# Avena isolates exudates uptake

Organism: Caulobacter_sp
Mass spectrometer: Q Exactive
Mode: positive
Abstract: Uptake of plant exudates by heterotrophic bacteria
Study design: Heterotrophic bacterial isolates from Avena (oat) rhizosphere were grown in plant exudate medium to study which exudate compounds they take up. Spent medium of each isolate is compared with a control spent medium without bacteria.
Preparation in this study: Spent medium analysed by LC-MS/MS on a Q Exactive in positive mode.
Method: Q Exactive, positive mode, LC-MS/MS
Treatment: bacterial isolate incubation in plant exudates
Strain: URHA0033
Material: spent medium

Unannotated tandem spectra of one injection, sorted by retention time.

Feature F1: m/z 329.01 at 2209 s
(98.9850 100)
(174.9923 40)
(176.9898 20)
(252.9978 7)
(257.9785 5)
(321.0891 4)

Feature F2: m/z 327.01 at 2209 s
(70.0450 4)
(79.0621 4)
(98.9850 100)
(117.0391 4)
(120.9754 4)
(174.9926 61)
(193.2138 5)
(212.8270 4)
(251.0005 23)

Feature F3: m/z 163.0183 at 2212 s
(82.9248 4)
(86.9292 4)
(91.0269 3)
(97.9492 3)
(105.0342 23)
(139.0187 8)
(163.0188 100)

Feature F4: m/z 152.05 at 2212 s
(58.0663 13)
(59.0741 16)
(61.0293 1)
(89.9159 2)
(103.9387 1)
(113.9540 1)
(147.0107 1)
(152.0478 100)

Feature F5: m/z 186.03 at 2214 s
(88.0224 60)
(106.1355 3)
(130.9388 11)
(163.0186 100)
(181.0294 86)

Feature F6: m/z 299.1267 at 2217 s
(52.9584 4)
(53.0313 4)
(130.9393 36)
(153.0149 8)
(187.0019 100)
(243.0651 21)
(278.8112 5)

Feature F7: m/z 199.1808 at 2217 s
(69.0709 19)
(74.0974 100)
(83.0864 3)
(100.0766 35)
(111.1176 40)
(154.1347 4)
(175.9861 7)
(199.1815 85)

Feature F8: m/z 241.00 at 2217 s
(51.4768 16)
(54.5891 16)
(56.7673 15)
(66.4397 20)
(69.3457 18)
(92.8106 22)
(123.4520 20)
(213.9932 100)
(232.0028 38)

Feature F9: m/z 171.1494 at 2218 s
(72.0455 24)
(83.0865 5)
(89.0719 52)
(171.1498 100)

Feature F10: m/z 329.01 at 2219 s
(60.9785 3)
(76.8815 4)
(81.0322 3)
(98.9849 100)
(174.9927 37)
(176.9898 16)
(212.8383 4)
(232.1467 3)
(252.9984 6)
(304.1797 4)
(317.7508 4)

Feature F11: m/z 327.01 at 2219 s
(88.0061 4)
(98.9850 100)
(128.8885 5)
(174.9926 62)
(251.0011 25)

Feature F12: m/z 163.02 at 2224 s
(76.1020 3)
(83.8820 3)
(105.0344 24)
(109.9389 3)
(121.0084 4)
(139.0186 7)
(140.0957 4)
(147.8786 3)
(163.0187 100)

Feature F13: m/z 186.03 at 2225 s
(57.0843 3)
(83.0866 7)
(88.0225 61)
(130.9395 6)
(163.0190 100)
(181.0296 96)

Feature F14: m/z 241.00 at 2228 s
(54.0070 16)
(198.9844 22)
(213.9933 100)
(223.9764 23)
(232.0048 35)

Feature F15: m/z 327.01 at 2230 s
(90.8643 4)
(98.9850 100)
(142.9172 4)
(156.0581 5)
(174.9930 54)
(251.0007 23)
(256.3148 5)

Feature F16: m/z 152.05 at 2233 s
(56.0184 1)
(58.0663 14)
(59.0742 18)
(107.0863 2)
(117.8363 2)
(152.0479 100)

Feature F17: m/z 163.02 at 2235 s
(105.0346 24)
(121.0082 5)
(126.9889 3)
(139.0187 7)
(163.0189 100)

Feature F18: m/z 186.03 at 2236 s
(56.0368 4)
(59.9911 5)
(83.0864 7)
(88.0226 94)
(130.9397 8)
(142.0696 6)
(163.0188 89)
(181.0297 100)

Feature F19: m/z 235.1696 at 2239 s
(57.0711 3)
(58.0668 2)
(68.9532 2)
(75.9781 2)
(88.0224 2)
(128.9545 4)
(179.1074 10)
(235.1700 100)

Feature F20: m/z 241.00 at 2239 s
(53.0635 46)
(213.9939 100)
(223.9775 94)
(232.0041 82)

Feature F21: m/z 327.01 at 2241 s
(77.0333 3)
(80.0646 4)
(98.9850 100)
(174.9931 46)
(251.0013 22)

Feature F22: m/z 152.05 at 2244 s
(54.9251 1)
(58.0662 13)
(59.0741 15)
(99.1257 1)
(107.0863 3)
(134.0605 2)
(142.1123 1)
(152.0478 100)

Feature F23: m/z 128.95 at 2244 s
(55.0553 32)
(62.9828 100)
(83.0864 25)
(84.0453 19)

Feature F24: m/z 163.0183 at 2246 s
(56.0164 3)
(66.9585 3)
(90.9819 3)
(105.0342 23)
(112.1270 4)
(119.9786 3)
(120.9565 4)
(121.0081 5)
(163.0185 100)

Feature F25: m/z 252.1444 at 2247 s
(59.0504 3)
(82.9077 3)
(98.9850 45)
(101.9445 3)
(104.1077 29)
(156.8732 4)
(223.8159 4)
(241.9877 7)
(252.1443 100)

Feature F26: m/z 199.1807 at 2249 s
(69.0708 24)
(74.0974 100)
(83.0864 4)
(100.0767 33)
(111.1177 25)
(154.1345 4)
(199.1816 77)

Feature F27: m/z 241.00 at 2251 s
(51.9033 14)
(53.9330 14)
(99.0124 16)
(129.8501 19)
(172.9164 22)
(213.9932 100)
(223.9756 24)
(232.0038 35)

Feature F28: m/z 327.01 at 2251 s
(67.8902 4)
(86.9499 5)
(98.9851 100)
(174.9931 44)
(248.2781 4)
(251.0011 16)
(315.2644 5)

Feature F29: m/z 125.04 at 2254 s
(55.9770 5)
(60.0625 6)
(111.0212 100)
(119.0196 29)
(125.0366 92)

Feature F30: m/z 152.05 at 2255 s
(58.0662 14)
(59.0741 17)
(76.0476 1)
(152.0478 100)
